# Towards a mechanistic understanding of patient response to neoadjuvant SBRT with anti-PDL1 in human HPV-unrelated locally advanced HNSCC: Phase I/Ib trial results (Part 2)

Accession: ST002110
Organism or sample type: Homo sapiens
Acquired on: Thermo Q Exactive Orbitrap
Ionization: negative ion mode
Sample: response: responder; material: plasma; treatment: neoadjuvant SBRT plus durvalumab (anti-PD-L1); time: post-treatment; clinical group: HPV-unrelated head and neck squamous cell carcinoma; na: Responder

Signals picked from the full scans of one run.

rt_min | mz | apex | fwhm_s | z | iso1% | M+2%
2.21 | 182.046 | 5.6e5 | 19 | 1 | 9 | 10
2.21 | 168.030 | 4.9e5 | 18 | 1 | 8 | 15
2.21 | 146.035 | 4.2e5 | 19 | - | - | -
2.21 | 149.046 | 3.5e5 | 22 | - | - | -
2.21 | 171.030 | 3.2e5 | 18 | - | - | -
2.21 | 121.027 | 3.0e5 | 19 | - | - | -
2.21 | 158.035 | 3.0e5 | 17 | - | - | -
2.21 | 128.011 | 2.9e5 | 15 | - | - | -
2.21 | 184.025 | 2.7e5 | 19 | - | - | -
2.21 | 169.051 | 2.7e5 | 19 | - | - | -
2.21 | 196.062 | 2.7e5 | 21 | - | - | -
2.21 | 166.015 | 2.5e5 | 17 | - | - | -
2.21 | 167.035 | 2.5e5 | 19 | - | - | -
2.22 | 107.035 | 1.2e6 | 22 | 1 | 4 | -
2.23 | 124.050 | 4.0e5 | 26 | - | - | -
2.26 | 131.035 | 3.4e6 | 22 | 1 | 8 | -
2.26 | 120.019 | 2.0e6 | 19 | 1 | 5 | 2
2.26 | 117.019 | 1.3e6 | 20 | - | - | -
2.26 | 143.035 | 1.0e6 | 19 | - | - | -
2.26 | 118.040 | 7.4e5 | 22 | 1 | 7 | -
2.26 | 174.041 | 6.7e5 | 20 | - | - | -
2.26 | 142.015 | 6.1e5 | 19 | - | - | -
2.26 | 103.016 | 4.8e5 | 11 | - | - | -
2.26 | 186.041 | 4.5e5 | 21 | - | - | -
2.26 | 130.027 | 4.4e5 | 18 | - | - | -
2.26 | 144.043 | 4.2e5 | 19 | - | - | -
2.26 | 172.025 | 4.1e5 | 19 | - | - | -
2.26 | 184.062 | 4.1e5 | 22 | 1 | 10 | -
2.26 | 98.011 | 3.8e5 | 15 | - | - | -
2.26 | 197.057 | 3.2e5 | 18 | 1 | 9 | -
2.26 | 144.030 | 2.8e5 | 19 | - | - | -
2.26 | 183.041 | 2.7e5 | 19 | - | - | -
2.26 | 121.014 | 2.5e5 | 21 | - | - | -
2.26 | 90.008 | 2.9e6 | 22 | - | - | -
2.26 | 92.024 | 1.9e6 | 22 | 1 | 4 | 2
2.26 | 122.035 | 1.4e6 | 23 | 1 | 5 | -
2.26 | 108.019 | 1.4e6 | 15 | 1 | 4 | -
2.26 | 116.024 | 1.3e6 | 22 | 1 | 6 | -
2.26 | 65.013 | 1.2e6 | 19 | 1 | 5 | -
2.26 | 99.018 | 9.5e5 | 14 | 1 | 3 | -
2.26 | 104.024 | 6.6e5 | 22 | - | - | -
2.26 | 133.014 | 6.6e5 | 21 | - | - | -
2.26 | 91.029 | 6.1e5 | 25 | 1 | 5 | 12
2.26 | 89.013 | 4.9e5 | 21 | - | - | -
2.26 | 80.000 | 4.7e5 | 15 | - | - | -
2.26 | 102.008 | 4.5e5 | 22 | - | - | -
2.26 | 107.011 | 4.3e5 | 13 | - | - | -
2.26 | 97.003 | 4.3e5 | 15 | - | - | -
2.26 | 69.008 | 4.3e5 | 18 | - | - | -
2.26 | 94.003 | 4.0e5 | 15 | - | - | -
2.26 | 65.997 | 3.8e5 | 18 | - | - | -
2.26 | 107.024 | 3.6e5 | 23 | - | - | -
2.26 | 95.024 | 3.5e5 | 23 | - | - | -
2.26 | 119.035 | 2.7e5 | 22 | - | - | -
2.26 | 138.030 | 2.6e5 | 20 | - | - | -
2.27 | 130.040 | 8.7e5 | 22 | - | - | -
2.27 | 121.051 | 4.0e5 | 28 | - | - | -
2.28 | 145.051 | 1.5e6 | 22 | - | - | -
2.28 | 172.062 | 4.9e5 | 24 | - | - | -
2.28 | 297.243 | 3.4e5 | 2 | - | - | -
2.31 | 223.170 | 3.1e5 | 2 | - | - | -
2.33 | 103.016 | 3.9e5 | 3 | - | - | -
2.39 | 199.170 | 7.4e5 | 2 | 1 | 12 | -
2.39 | 103.016 | 2.9e5 | 3 | - | - | -
2.43 | 225.185 | 5.5e5 | 2 | 1 | 16 | -
2.47 | 375.293 | 5.4e5 | 33 | - | - | -
2.54 | 277.217 | 4.0e6 | 2 | 1 | 18 | 2
2.55 | 327.233 | 5.1e5 | 2 | 1 | 23 | -
2.66 | 389.309 | 1.8e6 | 33 | 1 | 25 | -
2.66 | 303.233 | 9.3e5 | 2 | 1 | 21 | -
2.67 | 227.201 | 3.3e6 | 2 | 1 | 15 | -
2.71 | 253.217 | 9.7e6 | 2 | 1 | 17 | 1
2.77 | 279.232 | 3.4e7 | 2 | 1 | 20 | 2
2.77 | 559.473 | 1.3e6 | 2 | 1 | 43 | 8
2.77 | 609.528 | 3.8e5 | 2 | 1 | 45 | 10
2.77 | 325.238 | 2.5e5 | 2 | 1 | 21 | -
2.86 | 241.217 | 7.6e5 | 2 | 1 | 18 | -
2.91 | 267.233 | 8.1e5 | 2 | 1 | 18 | -
2.99 | 103.016 | 2.5e5 | 6 | - | - | -
3.08 | 255.232 | 4.1e7 | 2 | 1 | 18 | 1
3.08 | 511.472 | 1.4e6 | 2 | 1 | 35 | 7
3.08 | 585.528 | 5.3e5 | 2 | 1 | 43 | 9
3.08 | 134.893 | 3.7e5 | 1 | - | - | -
3.08 | 301.238 | 2.8e5 | 2 | 1 | 16 | -
3.08 | 351.220 | 2.6e5 | 2 | 1 | 17 | -
3.09 | 116.024 | 1.1e6 | 18 | - | - | -
3.10 | 103.016 | 3.0e5 | 6 | - | - | -
3.13 | 281.248 | 3.9e7 | 2 | 1 | 20 | 2
3.13 | 563.504 | 1.6e6 | 1 | 1 | 40 | 8
3.13 | 611.544 | 2.9e5 | 3 | 1 | 49 | 13
3.13 | 327.254 | 2.7e5 | 2 | 1 | 22 | -
3.13 | 317.225 | 2.6e5 | 2 | 1 | 21 | 32
3.19 | 307.264 | 5.5e5 | 2 | 1 | 20 | -
3.20 | 103.016 | 3.2e5 | 3 | - | - | -
3.25 | 103.016 | 3.6e5 | 4 | - | - | -
3.28 | 269.248 | 4.4e5 | 2 | 1 | 18 | -
3.30 | 66.008 | 5.2e5 | 49 | - | - | -
3.30 | 97.003 | 4.0e5 | 36 | - | - | -
3.30 | 94.003 | 4.0e5 | 36 | - | - | -
3.30 | 131.035 | 3.5e6 | 46 | - | - | -
3.30 | 90.008 | 2.9e6 | 49 | 1 | 4 | -
3.30 | 92.024 | 2.3e6 | 49 | - | - | -
3.30 | 120.019 | 1.9e6 | 49 | - | - | -
3.30 | 93.008 | 1.4e6 | 36 | - | - | -
3.30 | 117.019 | 1.2e6 | 49 | - | - | -
3.30 | 118.040 | 8.7e5 | 49 | - | - | -
3.30 | 104.024 | 7.5e5 | 49 | 1 | 4 | -
3.30 | 91.029 | 7.3e5 | 53 | - | - | -
3.30 | 102.008 | 5.0e5 | 36 | - | - | -
3.30 | 80.000 | 4.1e5 | 35 | - | - | -
3.30 | 107.024 | 3.6e5 | 36 | - | - | -
3.30 | 103.016 | 3.3e5 | 2 | - | - | -
3.30 | 95.024 | 3.2e5 | 49 | - | - | -
3.30 | 119.035 | 2.7e5 | 48 | - | - | -
3.32 | 89.013 | 5.2e5 | 36 | - | - | -
3.32 | 103.016 | 4.3e5 | 6 | - | - | -
3.36 | 269.248 | 4.4e5 | 2 | 1 | 20 | -
3.42 | 186.041 | 4.2e5 | 36 | - | - | -
3.42 | 172.025 | 3.6e5 | 38 | - | - | -
3.42 | 188.057 | 3.0e5 | 42 | - | - | -
3.42 | 136.014 | 2.7e5 | 36 | - | - | -
3.42 | 65.013 | 1.2e6 | 49 | - | - | -
3.42 | 144.043 | 3.8e5 | 37 | - | - | -
3.42 | 98.011 | 2.6e5 | 32 | - | - | -
3.42 | 121.027 | 2.5e5 | 42 | - | - | -
3.43 | 130.027 | 4.3e5 | 43 | - | - | -
3.43 | 103.016 | 4.0e5 | 3 | - | - | -
3.47 | 186.078 | 3.2e5 | 47 | - | - | -
3.52 | 83.024 | 2.7e6 | 47 | - | - | -
3.52 | 116.024 | 1.4e6 | 36 | - | - | -
3.52 | 141.019 | 1.1e6 | 37 | 1 | 7 | 3
3.52 | 157.051 | 1.1e6 | 42 | - | - | -
3.52 | 143.035 | 1.0e6 | 42 | 1 | 7 | -
3.52 | 159.030 | 8.6e5 | 42 | - | - | -
3.52 | 107.043 | 7.7e5 | 42 | - | - | -
3.52 | 156.030 | 6.8e5 | 42 | 1 | 7 | -
3.52 | 155.035 | 6.8e5 | 37 | 1 | 8 | 7
3.52 | 182.046 | 5.5e5 | 42 | 1 | 8 | -
3.52 | 158.046 | 5.4e5 | 42 | - | - | -
3.52 | 132.019 | 5.3e5 | 37 | 1 | 7 | -
3.52 | 142.015 | 5.3e5 | 37 | - | - | -
3.52 | 124.050 | 4.7e5 | 53 | - | - | -
3.52 | 168.030 | 4.5e5 | 37 | 1 | 8 | 12
3.52 | 144.019 | 4.4e5 | 37 | - | - | -
3.52 | 173.046 | 4.0e5 | 42 | - | - | -
3.52 | 146.046 | 3.6e5 | 37 | - | - | -
3.52 | 103.016 | 3.2e5 | 3 | - | - | -
3.52 | 149.046 | 3.2e5 | 49 | - | - | -
3.52 | 197.057 | 3.1e5 | 42 | - | - | -
3.52 | 198.041 | 2.8e5 | 36 | - | - | -
3.52 | 119.024 | 2.7e5 | 37 | - | - | -
3.52 | 144.030 | 2.7e5 | 35 | - | - | -
3.52 | 171.030 | 2.7e5 | 36 | - | - | -
3.52 | 142.040 | 2.7e5 | 37 | 1 | 8 | 28
3.52 | 132.030 | 2.5e5 | 35 | - | - | -
3.56 | 107.035 | 1.4e6 | 42 | - | - | -
3.56 | 132.055 | 6.8e5 | 54 | - | - | -
3.56 | 172.062 | 6.2e5 | 42 | 1 | 8 | -
3.57 | 147.030 | 2.1e6 | 36 | 1 | 5 | -
3.57 | 124.014 | 1.3e6 | 36 | - | - | -
3.57 | 170.046 | 9.9e5 | 42 | - | - | -
3.57 | 134.035 | 8.9e5 | 49 | - | - | -
3.57 | 145.014 | 7.6e5 | 42 | - | - | -
3.57 | 118.003 | 7.6e5 | 36 | - | - | -
3.57 | 133.014 | 7.2e5 | 36 | - | - | -
3.57 | 120.055 | 6.7e5 | 52 | - | - | -
3.57 | 174.041 | 6.1e5 | 36 | - | - | -
3.57 | 161.046 | 5.7e5 | 49 | 1 | 7 | -
3.57 | 184.062 | 4.6e5 | 42 | - | - | -
3.57 | 135.030 | 3.9e5 | 42 | - | - | -
3.57 | 103.016 | 3.9e5 | 3 | - | - | -
3.57 | 146.035 | 3.8e5 | 42 | - | - | -
3.57 | 65.997 | 3.6e5 | 47 | - | - | -
3.57 | 196.062 | 3.0e5 | 42 | - | - | -
3.57 | 183.041 | 2.6e5 | 42 | - | - | -
3.60 | 163.025 | 3.4e5 | 36 | - | - | -
3.70 | 159.066 | 4.2e5 | 51 | - | - | -
3.70 | 283.264 | 1.6e7 | 3 | 1 | 20 | 2
3.70 | 106.040 | 1.5e7 | 42 | - | - | -
3.70 | 145.051 | 1.8e6 | 48 | - | - | -
3.70 | 108.019 | 1.6e6 | 36 | 1 | 4 | -
3.70 | 122.035 | 1.6e6 | 36 | 1 | 6 | -
3.70 | 130.040 | 1.2e6 | 42 | - | - | -
3.70 | 99.019 | 9.5e5 | 36 | - | - | -
3.70 | 133.051 | 7.9e5 | 52 | - | - | -
3.70 | 121.051 | 5.4e5 | 43 | - | - | -
3.70 | 100.998 | 4.6e5 | 4 | - | - | -
3.70 | 567.535 | 4.5e5 | 2 | 1 | 35 | 6
3.70 | 69.008 | 4.5e5 | 36 | - | - | -
3.70 | 107.011 | 4.4e5 | 3 | - | - | -
3.70 | 171.067 | 4.1e5 | 51 | 1 | 12 | 6
3.70 | 123.030 | 3.9e5 | 36 | - | - | -
3.70 | 147.066 | 3.7e5 | 47 | - | - | -
3.70 | 169.051 | 2.9e5 | 42 | - | - | -
3.70 | 138.030 | 2.8e5 | 36 | - | - | -
3.70 | 379.252 | 2.5e5 | 3 | 1 | 18 | -
3.70 | 144.055 | 2.5e5 | 54 | - | - | -
3.70 | 98.023 | 2.4e5 | 3 | - | - | -
3.76 | 309.280 | 7.3e5 | 3 | 1 | 22 | -
3.76 | 375.293 | 4.2e5 | 3 | 1 | 22 | -
3.76 | 128.034 | 3.6e5 | 2 | - | - | -
3.77 | 141.016 | 3.9e6 | 2 | 1 | 4 | -
3.77 | 578.346 | 1.5e6 | 2 | 1 | 31 | 6
3.77 | 127.000 | 1.5e6 | 2 | 1 | 3 | -
3.77 | 112.984 | 6.4e5 | 2 | - | - | -
3.77 | 816.577 | 6.0e5 | 2 | 1 | 47 | -
3.77 | 564.331 | 5.2e5 | 2 | 1 | 27 | 5
3.77 | 818.592 | 3.6e5 | 3 | 1 | 45 | 13
3.77 | 840.576 | 3.0e5 | 3 | 1 | 54 | -
3.77 | 844.608 | 3.0e5 | 2 | 1 | 54 | 21
3.77 | 761.582 | 2.9e5 | 3 | 1 | 49 | 16
3.77 | 135.066 | 2.5e5 | 2 | - | - | -
3.78 | 116.927 | 7.6e6 | 10 | - | - | -
3.78 | 312.823 | 6.7e6 | 3 | 1 | 2 | -
3.78 | 126.904 | 4.9e6 | 4 | - | - | -
3.78 | 89.023 | 1.7e6 | 31 | - | - | -
3.78 | 194.905 | 1.5e6 | 2 | - | - | -
3.78 | 158.938 | 1.4e6 | 1 | - | - | -
3.78 | 121.028 | 9.7e5 | 3 | 1 | 8 | -
3.78 | 117.927 | 9.5e5 | 9 | 1 | 6 | -
3.78 | 217.002 | 9.4e5 | 2 | 1 | 6 | -
3.78 | 124.050 | 6.2e5 | 3 | - | - | -
3.78 | 120.055 | 4.5e5 | 3 | - | - | -
3.78 | 202.987 | 3.7e5 | 2 | - | - | -
3.78 | 121.051 | 3.5e5 | 2 | - | - | -
3.78 | 82.040 | 3.3e5 | 8 | - | - | -
3.78 | 133.051 | 3.1e5 | 2 | - | - | -
3.78 | 187.097 | 3.1e5 | 2 | - | - | -
3.78 | 114.933 | 3.0e5 | 10 | - | - | -
3.78 | 100.932 | 3.0e5 | 1 | - | - | -
3.78 | 156.990 | 2.8e5 | 1 | - | - | -
3.78 | 147.066 | 2.7e5 | 2 | - | - | -
3.78 | 196.901 | 7.8e5 | 1 | - | - | -
3.78 | 132.055 | 6.6e5 | 3 | 1 | 8 | -
3.78 | 136.890 | 4.0e5 | 1 | - | - | -
3.79 | 107.035 | 4.1e5 | 2 | - | - | -
3.80 | 155.001 | 5.2e5 | 14 | - | - | -
3.80 | 122.968 | 4.6e5 | 3 | - | - | -
3.80 | 172.957 | 2.5e5 | 43 | - | - | -
3.82 | 96.959 | 7.6e5 | 5 | - | - | -
3.82 | 96.975 | 3.9e5 | 3 | - | - | -
3.84 | 94.979 | 1.8e6 | 29 | - | - | -
3.84 | 198.896 | 5.2e5 | 3 | - | - | -
3.84 | 239.077 | 4.2e5 | 13 | - | - | -
3.84 | 98.970 | 4.2e5 | 5 | - | - | -
3.84 | 88.987 | 3.6e5 | 9 | - | - | -
3.84 | 255.233 | 3.4e5 | 15 | 1 | 16 | -
3.84 | 582.378 | 2.6e5 | 7 | 1 | 28 | 7
3.85 | 103.002 | 6.7e5 | 11 | 1 | 4 | -
3.93 | 191.019 | 7.1e6 | 12 | 1 | 7 | 1
3.93 | 134.893 | 5.3e6 | 14 | - | - | -
3.93 | 136.890 | 1.8e6 | 14 | - | - | -
3.93 | 65.013 | 1.4e6 | 23 | 1 | 5 | -
3.93 | 96.968 | 9.4e5 | 16 | - | - | -
3.93 | 135.893 | 6.3e5 | 14 | - | - | -
3.93 | 132.899 | 2.5e5 | 14 | - | - | -
3.97 | 160.892 | 3.4e5 | 26 | - | - | -
4.04 | 194.905 | 1.0e6 | 14 | - | - | -
4.04 | 162.892 | 4.8e5 | 26 | - | - | -
4.04 | 159.893 | 3.1e5 | 23 | - | - | -
4.04 | 156.894 | 3.0e5 | 22 | - | - | -
4.06 | 91.029 | 1.3e6 | 27 | 1 | 5 | -
4.06 | 109.039 | 8.7e5 | 24 | 1 | 5 | -
4.06 | 92.024 | 8.1e5 | 29 | - | - | -
4.07 | 141.016 | 9.8e5 | 9 | 1 | 4 | -
4.07 | 82.028 | 8.7e5 | 26 | - | - | -
4.08 | 127.000 | 9.3e5 | 11 | 1 | 3 | -
4.08 | 84.989 | 2.9e5 | 11 | - | - | -
4.11 | 112.984 | 9.8e5 | 14 | 1 | 2 | -
